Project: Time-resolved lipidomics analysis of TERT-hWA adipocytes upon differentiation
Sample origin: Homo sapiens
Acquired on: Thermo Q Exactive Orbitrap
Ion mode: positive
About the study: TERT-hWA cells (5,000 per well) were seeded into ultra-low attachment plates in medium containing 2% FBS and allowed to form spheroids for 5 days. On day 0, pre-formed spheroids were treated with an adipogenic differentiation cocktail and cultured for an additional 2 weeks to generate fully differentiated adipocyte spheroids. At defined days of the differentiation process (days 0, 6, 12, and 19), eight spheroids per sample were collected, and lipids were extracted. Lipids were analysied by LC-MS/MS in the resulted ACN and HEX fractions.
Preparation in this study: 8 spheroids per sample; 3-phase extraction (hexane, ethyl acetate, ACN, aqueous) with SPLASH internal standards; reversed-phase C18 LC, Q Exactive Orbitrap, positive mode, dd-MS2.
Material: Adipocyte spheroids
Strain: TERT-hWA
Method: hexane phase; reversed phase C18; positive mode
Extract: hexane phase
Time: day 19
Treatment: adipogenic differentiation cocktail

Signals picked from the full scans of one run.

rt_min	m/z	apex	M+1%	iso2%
12.58	422.2902	3.2e4	-	-
12.62	529.4620	2.5e5	39	-
12.62	597.4859	1.7e5	-	-
12.62	620.5619	8.6e4	-	-
12.62	1021.7687	7.5e4	-	-
12.62	668.5831	6.5e4	-	-
12.62	699.4762	5.7e4	-	-
12.62	448.2912	4.7e4	-	-
12.62	251.1636	4.6e4	-	-
12.62	352.2333	4.5e4	-	-
12.62	330.3004	3.6e4	-	-
12.67	759.5540	1.6e5	50	-
12.67	717.5645	1.0e5	44	-
12.67	353.2680	8.3e4	-	-
12.67	696.6136	5.2e4	-	-
12.67	631.5456	4.5e4	-	-
12.67	384.3473	4.1e4	-	-
12.71	766.6556	1.5e5	49	-
12.71	712.6088	9.7e4	-	-
12.71	706.5978	7.7e4	-	-
12.71	429.2613	4.2e4	-	-
12.71	377.3266	3.7e4	-	-
12.76	678.5670	2.2e5	51	-
12.76	770.5426	1.8e5	-	-
12.76	683.5222	1.7e5	49	-
12.76	775.4977	1.2e5	-	-
12.76	488.5038	7.1e4	-	-
12.76	803.6372	6.9e4	-	-
12.76	495.8343	5.3e4	-	-
12.76	698.5928	5.0e4	-	-
12.76	328.3212	4.4e4	-	-
12.80	621.4495	1.6e5	45	-
12.80	674.7752	4.9e4	-	-
12.80	497.8310	4.0e4	-	-
12.80	324.2372	4.0e4	-	-
12.80	283.1753	3.8e4	-	-
12.85	276.8787	5.4e4	-	-
12.85	258.2066	4.0e4	-	-
12.85	631.8095	3.7e4	-	-
12.89	492.4413	1.2e5	47	-
